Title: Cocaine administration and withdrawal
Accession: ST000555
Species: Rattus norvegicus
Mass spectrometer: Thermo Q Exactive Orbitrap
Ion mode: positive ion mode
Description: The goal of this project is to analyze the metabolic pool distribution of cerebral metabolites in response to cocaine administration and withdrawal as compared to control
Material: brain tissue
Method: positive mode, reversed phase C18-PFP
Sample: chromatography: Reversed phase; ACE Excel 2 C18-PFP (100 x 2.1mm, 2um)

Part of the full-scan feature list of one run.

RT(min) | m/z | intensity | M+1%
4.47 | 938.0 | 4.0e4 | -
4.47 | 974.0 | 3.6e4 | -
4.47 | 976.9 | 3.2e4 | -
4.47 | 507.0 | 1.1e5 | 38
4.47 | 953.3 | 6.2e4 | -
4.47 | 938.9 | 5.1e4 | 36
4.47 | 946.8 | 5.0e4 | -
4.47 | 983.4 | 3.9e4 | -
4.47 | 494.0 | 3.6e4 | -
4.47 | 966.8 | 3.6e4 | 71
4.47 | 504.1 | 3.4e4 | -
4.47 | 498.4 | 3.3e4 | -
4.47 | 957.9 | 3.3e4 | -
4.47 | 502.7 | 3.1e4 | 36
4.48 | 995.1 | 1.3e5 | 25
4.48 | 187.0 | 9.5e4 | -
4.48 | 290.2 | 6.2e4 | -
4.48 | 952.6 | 5.3e4 | -
4.48 | 851.3 | 4.7e4 | -
4.48 | 954.0 | 4.6e4 | -
4.48 | 884.2 | 4.4e4 | -
4.48 | 291.2 | 3.5e4 | -
4.48 | 950.6 | 3.1e4 | -
4.48 | 236.1 | 3.0e4 | -
4.48 | 664.5 | 3.0e4 | -
4.49 | 865.7 | 1.4e5 | 43
4.49 | 518.1 | 6.2e4 | -
4.49 | 958.8 | 6.1e4 | -
4.49 | 933.0 | 5.7e4 | -
4.49 | 684.6 | 5.3e4 | -
4.49 | 500.8 | 4.5e4 | -
4.49 | 877.2 | 4.1e4 | -
4.49 | 92.5 | 3.2e4 | -
4.49 | 505.2 | 3.2e4 | -
4.50 | 871.2 | 1.3e5 | 67
4.50 | 886.4 | 7.5e4 | 71
4.50 | 803.4 | 6.1e4 | -
4.50 | 876.5 | 5.9e4 | -
4.50 | 977.9 | 4.8e4 | 71
4.50 | 519.2 | 4.7e4 | 44
4.50 | 884.8 | 3.5e4 | -
4.50 | 886.9 | 3.3e4 | 65
4.50 | 465.7 | 9.2e4 | -
4.50 | 528.9 | 7.0e4 | 52
4.50 | 878.3 | 6.5e4 | 75
4.50 | 470.7 | 6.1e4 | -
4.50 | 283.9 | 4.9e4 | -
4.50 | 257.9 | 4.7e4 | -
4.50 | 512.1 | 4.1e4 | -
4.50 | 805.6 | 3.5e4 | -
4.50 | 464.2 | 3.4e4 | -
4.50 | 809.3 | 3.0e4 | -
4.51 | 465.0 | 1.3e5 | -
4.51 | 699.2 | 6.9e4 | -
4.51 | 467.2 | 4.4e4 | -
4.51 | 919.5 | 4.2e4 | -
4.51 | 992.9 | 4.1e4 | -
4.51 | 905.6 | 3.7e4 | -
4.52 | 255.3 | 7.5e4 | -
4.52 | 891.3 | 6.7e4 | -
4.52 | 541.3 | 4.5e4 | -
4.52 | 535.9 | 4.5e4 | -
4.52 | 210.2 | 1.1e5 | -
4.52 | 540.1 | 7.3e4 | -
4.52 | 433.4 | 5.5e4 | 31
4.52 | 449.5 | 4.9e4 | -
4.52 | 714.0 | 3.4e4 | -
4.52 | 537.3 | 3.2e4 | -
4.53 | 208.2 | 1.3e5 | -
4.53 | 231.2 | 7.5e4 | -
4.53 | 538.2 | 5.9e4 | 17
4.53 | 552.3 | 5.8e4 | -
4.53 | 533.7 | 4.9e4 | -
4.53 | 546.9 | 4.6e4 | -
4.53 | 268.1 | 4.2e4 | -
4.53 | 728.7 | 4.2e4 | -
4.53 | 945.3 | 3.2e4 | -
4.53 | 551.0 | 9.5e4 | 33
4.53 | 322.2 | 6.4e4 | 21
4.53 | 542.5 | 5.0e4 | -
4.53 | 862.8 | 5.0e4 | -
4.53 | 743.6 | 3.3e4 | -
4.54 | 562.0 | 7.8e4 | 57
4.54 | 926.5 | 5.1e4 | 40
4.54 | 951.3 | 4.4e4 | -
4.54 | 553.2 | 3.9e4 | -
4.54 | 558.9 | 3.9e4 | -
4.54 | 557.7 | 3.8e4 | -
4.54 | 562.5 | 3.8e4 | -
4.54 | 544.6 | 3.1e4 | -
4.55 | 564.4 | 6.7e4 | 17
4.56 | 903.6 | 5.7e4 | -
4.56 | 568.9 | 4.7e4 | -
4.56 | 555.9 | 4.0e4 | -
4.56 | 868.5 | 3.6e4 | -
4.56 | 951.8 | 3.1e4 | -
4.56 | 314.1 | 3.0e4 | -
4.56 | 330.9 | 5.4e4 | -
4.56 | 575.5 | 4.9e4 | -
4.56 | 239.2 | 3.4e4 | -
